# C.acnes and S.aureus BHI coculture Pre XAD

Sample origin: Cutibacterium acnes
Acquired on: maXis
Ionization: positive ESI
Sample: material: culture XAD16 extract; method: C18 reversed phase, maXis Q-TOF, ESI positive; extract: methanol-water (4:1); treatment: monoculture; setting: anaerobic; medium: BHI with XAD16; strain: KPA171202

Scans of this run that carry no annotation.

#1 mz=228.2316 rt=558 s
183.0915:100 228.2304:23 148.0839:16 142.0630:10 189.1166:8 105.0723:5 149.0832:5 184.0907:5 199.1117:5 168.0847:5 200.1196:5 187.0936:5 156.1008:4 173.1048:4

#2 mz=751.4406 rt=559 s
751.4393:100 184.0750:9 211.1438:5 132.1013:4 444.2415:4 376.1060:3 473.2410:3 468.1686:3 173.0899:3 188.1212:3 129.1038:3 749.4338:2 137.0242:2 282.1088:2

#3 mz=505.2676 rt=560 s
136.0519:100 138.0502:20 124.1115:18 218.1303:12 505.2660:10 461.2743:9 162.0656:7 137.0551:6 485.3140:5 125.1177:4 164.0647:4 462.2713:4 503.3289:4 124.1323:4

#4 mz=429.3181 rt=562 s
429.3168:100 171.0125:21 137.0676:11 137.1350:9 182.1272:9 123.1156:7 120.0844:6 319.2976:6 221.1640:5 176.0910:5 180.0806:5 172.1175:5 103.1256:4 249.1671:4

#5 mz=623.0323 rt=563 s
540.0055:100 623.0316:93 477.9890:37 558.0170:31 475.9929:21 393.9702:21 455.9880:18 413.9769:16 415.9720:14 541.0087:10 331.9530:10 351.9596:9 457.9823:7 289.9424:6

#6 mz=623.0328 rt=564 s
540.0058:100 623.0328:86 477.9905:40 558.0165:34 475.9941:22 393.9703:22 455.9887:21 413.9768:14 415.9729:13 541.0101:12 331.9540:9 351.9602:8 289.9440:6 457.9823:6

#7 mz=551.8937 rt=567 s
550.3082:100 117.0884:95 175.1273:85 230.1115:66 309.2310:62 549.4073:59 119.0868:56 215.0377:54 282.2771:54 299.3108:51 549.4483:50 245.1935:46 233.1367:45 103.0793:44

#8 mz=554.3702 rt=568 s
551.6319:100 554.3626:70 419.1818:66 355.0663:64 511.2530:60 299.2647:51 245.1131:51 244.0513:50 267.1250:45 131.1057:43 193.0973:43 205.1176:43 223.0666:41 237.1187:41

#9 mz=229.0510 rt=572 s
183.0921:100 148.0877:58 184.0936:23 189.1122:17 149.0853:17 171.0656:12 107.0596:11 156.0643:8 106.0600:7 104.0526:7 124.0894:7 170.0871:7 193.0993:7 131.0589:6

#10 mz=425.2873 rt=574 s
425.2867:100 324.3251:13 232.9970:3 213.0111:3 325.3397:2 181.1010:2 179.0464:2 217.0052:2 197.0117:2 247.0139:2 171.0206:2 315.1194:2 329.1338:2 99.0839:2

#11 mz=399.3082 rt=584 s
399.3078:100 336.2287:14 221.1633:4 151.9816:4 239.0900:4 255.1214:3 337.2276:3 291.1696:3 289.1954:3 138.0477:3 301.1486:3 316.2370:3 213.0539:3 181.1360:3

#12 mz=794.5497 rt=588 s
551.3265:100 607.3915:98 495.2643:76 663.4524:64 608.3951:35 552.3311:31 664.4594:29 496.2699:29 132.1010:21 553.3380:9 609.3969:8 439.1973:6 133.1038:5 440.2032:3

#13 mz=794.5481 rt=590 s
551.3281:100 607.3911:90 495.2664:73 663.4535:64 552.3347:35 608.3945:31 664.4553:28 132.1029:24 496.2685:19 439.2011:11 609.3954:8 553.3313:7 665.4565:7 497.2673:4

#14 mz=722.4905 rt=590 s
685.4357:100 495.2661:78 551.3292:77 607.3917:65 552.3303:31 663.4548:29 608.3931:26 496.2712:23 664.4554:14 439.2025:13 609.3953:5 686.4365:5 440.2061:5 553.3345:4

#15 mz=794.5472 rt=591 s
551.3276:100 607.3904:85 495.2657:74 663.4525:61 608.3958:40 552.3304:36 664.4575:29 132.1026:24 496.2683:20 439.2019:9 609.3983:8 665.4594:8 553.3388:6 497.2728:3

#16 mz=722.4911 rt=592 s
685.4348:100 551.3281:93 495.2648:84 607.3907:71 663.4522:36 552.3296:33 608.3950:31 496.2692:25 664.4552:16 439.2038:15 609.3962:8 553.3303:6 686.4382:5 665.4582:4

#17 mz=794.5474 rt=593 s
607.3905:100 551.3281:96 495.2655:75 663.4503:71 552.3297:41 608.3929:38 664.4543:32 496.2677:24 132.1016:19 439.2006:8 553.3327:8 609.3987:7 665.4578:6 497.2749:2

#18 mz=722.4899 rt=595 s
551.3277:100 495.2646:94 685.4337:85 607.3901:74 663.4523:39 552.3303:36 608.3934:29 496.2674:27 439.2019:18 664.4551:18 609.3970:6 553.3336:6 665.4594:5 686.4374:5

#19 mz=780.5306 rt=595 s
551.3286:100 607.3901:94 495.2650:62 663.4539:58 608.3938:43 552.3294:32 664.4549:25 496.2683:17 118.0863:12 439.2061:12 553.3305:6 609.3966:6 116.0713:6 497.2671:4

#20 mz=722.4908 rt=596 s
551.3267:100 495.2648:89 607.3897:77 685.4345:68 663.4534:38 552.3309:34 608.3940:30 496.2679:28 664.4565:18 439.2023:14 609.3965:6 553.3331:5 665.4567:5 440.2056:5

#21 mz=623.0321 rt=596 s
623.0322:100 540.0063:98 477.9889:36 558.0164:32 393.9700:20 455.9863:19 475.9924:18 415.9726:15 413.9759:14 541.0094:13 331.9531:8 351.9593:7 478.9893:5 289.9416:5

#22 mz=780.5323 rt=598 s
551.3290:100 607.3903:81 495.2668:76 663.4535:54 608.3954:38 552.3313:36 664.4549:30 496.2693:29 118.0871:16 439.2034:13 609.3993:11 116.0717:9 553.3323:6 665.4615:4

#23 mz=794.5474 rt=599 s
551.3273:100 607.3911:90 495.2658:66 663.4528:55 608.3936:34 552.3314:32 664.4567:32 496.2692:20 132.1012:19 439.2030:9 665.4585:7 609.3965:6 553.3348:6 497.2753:5

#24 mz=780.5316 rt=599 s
607.3914:100 551.3286:92 495.2651:82 663.4526:63 608.3926:42 552.3324:36 664.4581:33 496.2717:26 118.0861:16 609.3958:13 439.2068:10 553.3363:8 116.0718:7 665.4638:5

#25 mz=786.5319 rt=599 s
124.0869:100 125.0828:28 607.3917:25 551.3279:24 495.2659:22 663.4538:16 608.3968:12 552.3331:10 496.2695:7 664.4567:5 553.3351:5 123.0910:3 439.1998:3 105.0702:2

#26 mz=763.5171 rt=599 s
101.0714:100 102.0919:37 607.3882:25 495.2669:21 551.3298:21 663.4578:15 98.0709:11 496.2717:9 104.0688:9 608.3970:7 102.1292:6 552.3348:6 664.4656:5 103.0943:5

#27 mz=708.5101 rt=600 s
495.2672:100 551.3262:90 607.3900:62 663.4514:30 552.3295:28 496.2703:23 608.3882:21 664.4562:14 439.2064:12 244.1284:9 497.2708:9 609.3964:9 440.2014:7 553.3358:5

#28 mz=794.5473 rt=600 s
551.3283:100 607.3900:95 495.2652:78 663.4528:62 552.3310:40 608.3939:39 664.4562:29 496.2685:24 132.1019:20 439.2025:12 609.3956:10 553.3343:8 665.4628:7 497.2697:3

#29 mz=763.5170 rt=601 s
101.0717:100 102.0919:34 607.3911:20 495.2622:18 551.3300:15 663.4487:10 103.1243:7 552.3265:6 608.4006:5 98.0700:5 439.1964:4 102.1276:4 101.1063:3 496.2696:3

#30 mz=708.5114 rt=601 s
551.3285:100 607.3917:65 495.2662:58 663.4551:48 496.2709:28 608.3965:25 664.4578:24 552.3310:20 439.2028:18 244.1297:9 705.5140:7 609.3986:7 553.3331:7 497.2790:5

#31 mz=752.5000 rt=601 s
551.3292:100 495.2631:87 607.3926:84 663.4562:38 608.3942:32 552.3307:30 664.4580:19 496.2719:18 439.2049:16 685.4388:14 553.3353:7 686.4408:7 497.2692:6 665.4647:5

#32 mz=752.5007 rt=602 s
551.3264:100 607.3888:86 495.2653:83 663.4532:48 552.3301:35 608.3931:23 496.2654:20 664.4623:18 685.4280:16 439.1999:16 609.4073:8 553.3362:6 497.2713:6 665.4597:5

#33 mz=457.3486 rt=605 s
457.3494:100 227.1709:5 209.1232:4 160.0683:4 280.1010:4 109.1020:4 297.1237:4

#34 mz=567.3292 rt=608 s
310.3116:100 282.2800:90 511.2666:51 567.3227:48 311.3124:42 291.1215:25 283.2800:20 327.3344:16 383.1835:15 299.2984:13 281.2926:13 512.2732:12 347.1861:10 309.3302:7

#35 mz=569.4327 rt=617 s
363.2671:100 569.4358:69 307.2058:36 157.1008:36 364.2716:30 219.1737:28 251.1420:23 163.1096:9 513.3729:7 158.1033:6 308.2055:6 252.1477:5 236.1183:5 220.1771:4

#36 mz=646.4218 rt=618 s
403.2039:100 459.2670:71 347.1374:45 515.3245:34 460.2662:23 404.2041:19 516.3254:15 132.1008:14 405.2034:11 348.1391:9 395.2652:8 644.4214:7 233.1528:6 238.1160:6

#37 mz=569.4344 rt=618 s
363.2665:100 569.4351:58 157.1009:40 219.1740:37 364.2701:32 307.2055:29 251.1422:24 308.2083:9 513.3710:8 158.1041:7 252.1455:6 220.1770:6 163.1132:5 311.3074:5

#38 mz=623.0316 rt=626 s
540.0060:100 623.0311:92 477.9893:40 558.0164:34 393.9704:23 475.9925:21 455.9881:18 413.9765:13 415.9734:13 541.0070:11 331.9542:10 289.9431:8 351.9603:7 353.9569:6

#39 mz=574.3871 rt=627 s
574.3867:100 157.1237:15 429.2814:8 115.0788:7 215.1639:7 487.3264:5 572.0309:4 371.2327:4 295.1883:4 206.1434:3 217.1824:2 469.3184:2 505.3428:2 441.2509:2

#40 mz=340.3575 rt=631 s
340.3563:100 338.2834:46 294.1763:8 153.1238:7 228.2299:7 295.1703:7 237.1155:6 134.0950:5 149.1262:4 227.0833:4 125.1006:4 200.2092:4 124.0858:4 270.2796:4

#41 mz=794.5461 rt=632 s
663.4518:100 551.3279:91 607.3931:81 495.2617:72 664.4600:66 608.3961:44 552.3344:36 132.1011:25 496.2711:22 665.4692:14 439.2062:11 497.2767:8 553.3369:7 609.3964:7

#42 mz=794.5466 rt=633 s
663.4554:100 607.3889:70 551.3226:51 608.3945:33 552.3299:31 664.4567:31 495.2630:24 132.1036:16 665.4606:14 496.2755:8 553.3279:6 439.2095:5 609.3991:4 207.1300:4

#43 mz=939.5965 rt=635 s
939.5944:100 415.1739:7 471.2382:6 527.3000:4 416.1773:4 528.3002:4 472.2473:3 581.2302:3 638.2926:3 637.2950:2 529.2932:2 582.2336:2 694.3749:2 732.4165:2

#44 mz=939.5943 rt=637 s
939.5959:100 415.1848:5 527.3157:5 471.2374:4 472.2465:4 528.2975:3 581.2399:3 149.0659:3 529.3209:3 416.1821:2 582.2452:2 676.3486:2 477.1581:2 417.1776:2

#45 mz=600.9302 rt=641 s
157.1237:100 215.1642:63 233.1727:28 115.0761:26 429.2852:24 295.1878:22 175.1304:20 255.1588:19 469.3193:15 371.2387:15 331.2436:14 353.2373:14 177.1169:13 158.1257:13

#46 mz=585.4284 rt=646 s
585.4274:100 219.1745:49 305.1898:38 249.1283:17 558.0175:11 306.1953:8 163.1095:6 511.3526:6 250.1334:5 220.1748:5 456.3096:4 398.2249:4 512.3667:4 201.1607:3

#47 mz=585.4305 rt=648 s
585.4280:100 219.1746:49 305.1910:48 558.0272:15 249.1247:10 306.1902:9 282.2745:7 303.1700:7 283.2814:6 220.1828:6 250.1265:6 237.1318:6 455.2884:5 163.1115:5

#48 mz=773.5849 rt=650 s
773.5849:100 219.1735:70 220.1793:10 587.3574:5 441.2693:5 567.4153:5 307.1908:4 556.2932:4 403.1311:4 143.1209:4 244.1352:4 203.1394:4 389.1713:4

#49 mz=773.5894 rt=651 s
773.5865:100 219.1728:70 220.1759:9 509.3341:8 163.1090:6 511.3497:5 305.1892:5 377.1549:5 149.0474:4 174.9734:4 165.0428:4 177.1152:3 399.2257:3 233.0625:3

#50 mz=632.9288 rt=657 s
632.9325:100 157.1237:60 469.3204:33 371.2435:27 215.1665:18 115.0792:17 527.3467:17 429.2922:15 487.3303:15 313.1942:12 177.1145:12 353.2214:12 206.1404:12 111.1162:11

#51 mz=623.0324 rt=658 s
540.0058:100 623.0322:97 477.9887:35 558.0175:29 475.9948:22 393.9707:21 455.9861:19 415.9747:12 413.9745:12 331.9529:10 351.9591:10 541.0079:8 457.9836:6 125.9929:6

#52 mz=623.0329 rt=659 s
540.0071:100 623.0334:95 477.9898:45 558.0195:32 393.9715:28 475.9922:25 455.9892:19 413.9767:17 415.9720:15 331.9532:12 541.0074:9 457.9808:8 289.9439:8 351.9575:7

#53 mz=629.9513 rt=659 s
157.1228:100 215.1634:67 469.3142:24 233.1754:22 429.2820:20 115.0725:19 273.2055:17 487.3235:15 371.2459:14 158.1271:12 274.2087:10 100.0847:10 295.1854:10 527.3669:10

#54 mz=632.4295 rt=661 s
632.4294:100 157.1232:16 295.1870:5 206.1416:4 487.3313:3 371.2396:3 99.0785:2 233.1739:2 109.1029:2 429.2884:2 177.1243:2 97.0629:2 215.1643:2 545.3713:2

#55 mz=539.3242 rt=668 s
282.2793:100 497.2811:56 441.2169:24 283.2819:17 539.3273:15 498.2820:13 281.2965:11 299.3014:6 499.2817:5 365.1770:3 309.1028:3 367.1664:2 501.2832:2 123.1148:2

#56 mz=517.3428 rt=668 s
363.1746:100 307.1085:77 251.0476:56 364.1773:36 419.2315:23 515.3542:11 252.0453:11 515.4123:10 477.3074:8 308.1145:8 365.1847:8 359.0794:7 140.1080:7 515.5167:6

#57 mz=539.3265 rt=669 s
282.2796:100 497.2800:36 283.2806:16 299.3052:13 441.2107:11 498.2782:9 499.2733:9 539.3287:7 281.2919:5 284.2826:3 500.2669:3 311.3318:3 365.1718:2 254.2522:2

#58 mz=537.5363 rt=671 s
282.2788:100 283.2820:20 281.2948:16 497.2799:14 299.3033:10 498.2835:6 229.0472:4 254.2408:3 263.1316:3 499.2635:3 365.1599:2 270.1829:2 132.0877:2 171.0076:2

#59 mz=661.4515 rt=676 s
661.4509:100 157.1210:22 215.1623:14 371.2464:13 233.1717:8 659.5320:7 159.1404:7 603.3994:7 214.1673:6 327.1384:6 545.3765:6 246.1544:6 295.1815:6 185.0790:6

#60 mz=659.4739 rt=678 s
157.1209:100 215.1666:78 371.2427:31 487.3235:23 233.1791:22 273.2024:21 353.2378:19 527.3582:18 99.0800:18 235.1800:16 657.5376:15 372.2486:13 430.2847:13 101.0980:12

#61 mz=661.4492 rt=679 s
661.4528:100 157.1207:17 215.1687:11 371.2369:9 429.2854:8 659.5067:6 216.1724:5 233.1751:5 545.3589:4 659.4577:4 353.2325:4 372.2472:3 206.1405:3 273.2031:3

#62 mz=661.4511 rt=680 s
661.4506:100 157.1209:28 353.2318:9 659.4950:8 215.1679:7 527.3593:6 371.2383:6 216.1673:5 115.0736:5 255.1610:4 117.0904:4 659.3555:4 411.2642:4 99.0816:4

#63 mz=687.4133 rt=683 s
687.4139:100 685.4355:21 405.2296:6 645.3630:5 265.2483:4 514.2379:4 270.9920:3 481.2545:3

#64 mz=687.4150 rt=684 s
687.4149:100 685.4412:27 645.3737:12 646.4025:10 229.1593:4 102.0922:4 226.0732:4

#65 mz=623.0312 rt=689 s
540.0045:100 623.0333:92 558.0162:40 477.9925:36 393.9747:30 455.9880:22 475.9956:17 351.9609:16 413.9812:15 541.0135:14 331.9550:13 373.9662:9 415.9757:9 353.9622:9

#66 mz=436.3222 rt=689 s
436.3220:100 434.2396:6 390.2406:5 207.0960:5 199.0901:4 251.1421:4 390.2168:4 420.2715:4 419.2478:4 303.1214:3 164.0442:3

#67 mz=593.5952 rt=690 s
310.3082:100 309.3246:28 311.3131:17 327.3326:16 328.3364:9 312.3226:5 135.9730:4 263.1372:4 226.1759:4 335.1299:4 535.4045:4

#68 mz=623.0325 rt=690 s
540.0049:100 623.0320:80 477.9890:39 558.0181:28 475.9943:24 415.9702:19 455.9873:18 393.9723:16 541.0084:13 353.9600:12 331.9511:11 413.9778:9 333.9496:8 247.9300:8

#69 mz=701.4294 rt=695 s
701.4279:100 699.2847:2 179.0007:2 401.0597:2

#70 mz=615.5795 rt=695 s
615.5795:100 503.2740:3 143.0636:3 231.0370:3 123.1172:3

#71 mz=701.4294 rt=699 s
701.4259:100 699.4166:87 177.1082:6 207.1129:6 362.1285:5 517.2320:5 170.0829:4 324.1527:4

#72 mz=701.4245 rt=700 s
699.4144:100 701.4319:94 165.0591:4 699.3029:4 237.0953:4 140.1073:4 625.5970:4 512.0770:3 353.2667:3 179.0746:3

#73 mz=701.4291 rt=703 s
701.4265:100 699.4073:24 199.9940:5 289.1326:5 247.0621:4 444.1801:4 111.0822:4

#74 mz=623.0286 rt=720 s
540.0075:100 623.0319:93 455.9842:59 477.9909:40 558.0104:36 476.0005:29 393.9702:27 331.9488:26 287.9460:24 415.9748:24 413.9806:21 541.0109:17 456.9945:15 289.9420:14

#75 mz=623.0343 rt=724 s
540.0018:100 623.0306:94 558.0141:36 393.9676:24 475.9931:22 455.9901:20 288.9276:19 477.9817:18 351.9572:17 413.9782:16 247.9320:15 415.9773:14 541.0067:13 331.9578:11

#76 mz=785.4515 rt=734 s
785.4537:100 233.1837:5 177.0681:4 505.3379:4 136.0863:4 563.3793:4 179.0961:4 191.1488:3

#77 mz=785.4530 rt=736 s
785.4533:100 134.0134:5 511.4399:4 325.3195:4 353.1033:4 223.1458:4

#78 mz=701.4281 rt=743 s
701.4293:100 195.0926:9 261.1360:6 349.1882:5 699.6299:5 372.0602:5 570.3120:5

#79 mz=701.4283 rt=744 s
701.4321:100 255.1152:3 197.0778:2 645.3903:2 226.9485:2 699.4832:2

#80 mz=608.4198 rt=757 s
608.4191:100 355.0681:3 239.0985:3 285.0069:2 300.0560:2 299.0565:1 167.0545:1 418.9992:1 303.0216:1 451.1736:1 281.0491:1 373.0709:1 425.1207:1 153.0521:1

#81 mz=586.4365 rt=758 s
474.3130:100 418.2417:24 530.3821:23 475.3133:18 419.2566:14 362.1873:13 531.3774:11 306.1166:9 282.1591:7 584.3080:6 364.1974:5 245.1535:4 476.3065:4 532.3683:4

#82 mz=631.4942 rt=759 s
474.3123:100 530.3763:43 418.2477:26 586.4313:22 587.4380:21 531.3701:19 476.3191:16 475.3100:15 629.5150:7 148.0231:6 268.1591:6 347.2865:5 189.1758:5

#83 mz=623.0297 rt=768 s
540.0105:100 477.9885:94 558.0139:54 393.9703:52 541.0024:31 311.9389:30 455.9950:30 176.0676:29 457.9885:28 333.9370:27 621.4080:23 287.9538:23 352.9436:22 621.3834:21

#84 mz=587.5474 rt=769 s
587.5469:100 585.5245:11 474.3131:11 362.1918:7 201.0174:6 141.0974:5 127.1091:5 234.1224:5 468.2643:5 360.1498:5 475.2969:5

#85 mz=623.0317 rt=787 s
623.0314:100 540.0052:85 477.9883:36 558.0167:31 393.9698:20 455.9865:18 475.9919:17 413.9770:12 415.9743:12 541.0070:11 351.9619:11 331.9554:11 289.9429:5 269.9381:5

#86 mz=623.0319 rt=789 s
623.0301:100 540.0051:98 477.9886:34 558.0162:32 475.9916:21 455.9854:21 393.9686:20 415.9713:15 413.9747:14 331.9534:12 541.0085:10 351.9601:8 289.9427:6 287.9483:5

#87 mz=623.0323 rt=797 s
623.0315:100 540.0051:95 477.9897:41 558.0153:35 475.9919:24 393.9706:24 455.9861:21 415.9712:15 413.9766:14 541.0087:12 331.9536:10 351.9587:9 457.9840:6 289.9458:6

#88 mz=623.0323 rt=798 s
623.0316:100 540.0063:93 477.9885:36 558.0161:31 475.9926:22 393.9688:21 455.9871:18 413.9770:15 415.9721:14 541.0076:11 331.9525:10 351.9593:9 289.9431:6 457.9832:5

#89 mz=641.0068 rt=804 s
602.0346:100 622.0364:92 601.9996:81 239.1023:55 563.7194:46 132.0999:45 538.7213:43 156.0907:42 139.0732:41 477.0126:41 232.1045:40 439.3115:40 127.0795:39 456.0110:39

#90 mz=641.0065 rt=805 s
602.0247:100 622.0286:83 603.0248:22 147.0780:20 513.4431:20 628.8213:19 245.1258:18 240.0225:17 211.0155:17 326.1740:17 472.7106:16 477.6608:16 475.7130:15 480.4346:15

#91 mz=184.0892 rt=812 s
131.9751:100 116.9712:53 113.9642:42 97.9694:34 117.9778:21 136.9555:15 132.9558:14 149.9832:11 135.9558:10 132.9761:10 154.9908:10 133.9702:9 118.9439:9 118.9666:8

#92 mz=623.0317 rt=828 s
623.0303:100 540.0054:98 477.9890:37 558.0164:32 475.9931:21 393.9702:20 455.9877:19 413.9768:14 331.9526:12 541.0097:11 415.9713:11 351.9602:9 289.9444:7 457.9829:6

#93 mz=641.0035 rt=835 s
602.0229:100 623.0259:19 269.1085:16 192.0533:16 111.0541:15 453.0192:15 456.9935:15 481.8248:15
